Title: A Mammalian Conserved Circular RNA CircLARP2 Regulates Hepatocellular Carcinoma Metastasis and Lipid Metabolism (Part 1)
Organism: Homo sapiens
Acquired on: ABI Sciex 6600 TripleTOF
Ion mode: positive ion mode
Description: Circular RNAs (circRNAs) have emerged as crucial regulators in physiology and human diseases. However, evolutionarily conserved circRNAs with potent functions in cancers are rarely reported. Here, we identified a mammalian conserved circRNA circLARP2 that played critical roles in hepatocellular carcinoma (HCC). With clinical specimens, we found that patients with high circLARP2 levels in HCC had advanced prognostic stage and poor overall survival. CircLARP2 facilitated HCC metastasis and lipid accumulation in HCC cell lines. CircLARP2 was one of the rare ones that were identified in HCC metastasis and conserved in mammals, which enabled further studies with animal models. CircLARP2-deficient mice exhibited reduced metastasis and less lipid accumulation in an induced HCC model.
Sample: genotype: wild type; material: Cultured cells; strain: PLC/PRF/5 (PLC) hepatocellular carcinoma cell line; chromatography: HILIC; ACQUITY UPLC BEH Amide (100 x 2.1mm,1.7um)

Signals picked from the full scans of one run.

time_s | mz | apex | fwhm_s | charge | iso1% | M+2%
561 | 111.091 | 3.4e3 | 27 | - | - | -
561 | 405.007 | 2.5e3 | 25 | - | - | -
562 | 123.054 | 2.4e3 | 16 | - | - | -
562 | 389.125 | 2.7e3 | 2 | - | - | -
562 | 263.049 | 4.4e3 | 1 | - | - | -
562 | 147.114 | 3.3e3 | 1 | - | - | -
563 | 264.047 | 2.7e3 | 5 | 1 | 16 | -
564 | 401.140 | 5.0e3 | 8 | 1 | 28 | -
564 | 437.902 | 2.5e3 | 3 | - | - | -
565 | 147.112 | 4.0e3 | 2 | - | - | -
565 | 218.185 | 6.1e3 | 34 | 1 | 25 | -
565 | 249.055 | 3.0e3 | 2 | - | - | -
565 | 401.145 | 5.5e3 | 4 | 1 | 26 | -
566 | 296.111 | 3.0e3 | 2 | - | - | -
567 | 188.175 | 1.5e4 | 57 | - | - | -
567 | 147.112 | 3.0e3 | 9 | - | - | -
567 | 223.073 | 2.8e3 | 14 | - | - | -
567 | 298.096 | 6.7e3 | 16 | - | - | -
567 | 349.241 | 3.5e3 | 12 | - | - | -
567 | 338.339 | 2.5e3 | 5 | 1 | 28 | -
568 | 249.052 | 3.8e3 | 6 | - | - | -
569 | 427.099 | 3.3e3 | 10 | - | - | -
569 | 343.643 | 2.3e3 | 9 | - | - | -
569 | 146.027 | 2.3e3 | 6 | - | - | -
569 | 389.118 | 2.3e3 | 8 | - | - | -
571 | 355.152 | 7.9e3 | 46 | 1 | 21 | -
571 | 298.093 | 5.8e3 | 2 | - | - | -
572 | 401.141 | 4.7e3 | 8 | - | - | -
572 | 242.643 | 2.5e3 | 10 | - | - | -
572 | 263.050 | 4.1e3 | 13 | - | - | -
572 | 157.079 | 3.0e3 | 17 | - | - | -
572 | 205.086 | 2.8e3 | 5 | - | - | -
572 | 171.148 | 3.0e3 | 16 | - | - | -
572 | 192.031 | 2.4e3 | 12 | - | - | -
573 | 203.150 | 3.1e3 | 6 | - | - | -
573 | 123.055 | 2.3e3 | 21 | - | - | -
574 | 343.146 | 4.0e3 | 3 | 1 | 29 | -
574 | 189.179 | 2.3e3 | 8 | - | - | -
574 | 72.080 | 1.1e4 | 37 | - | - | -
574 | 147.114 | 2.5e3 | 4 | - | - | -
575 | 158.164 | 2.8e3 | 22 | - | - | -
575 | 186.075 | 3.1e3 | 4 | - | - | -
575 | 158.091 | 2.7e3 | 11 | - | - | -
583 | 622.024 | 3.8e3 | 25 | 1 | 16 | -
584 | 111.091 | 3.7e3 | 39 | 1 | 11 | -
627 | 274.273 | 8.9e3 | 59 | - | - | -
635 | 100.075 | 2.3e3 | 23 | - | - | -
648 | 217.106 | 2.5e3 | 65 | - | - | -
682 | 130.064 | 4.0e3 | 77 | 1 | 13 | -
683 | 321.313 | 2.4e3 | 55 | - | - | -
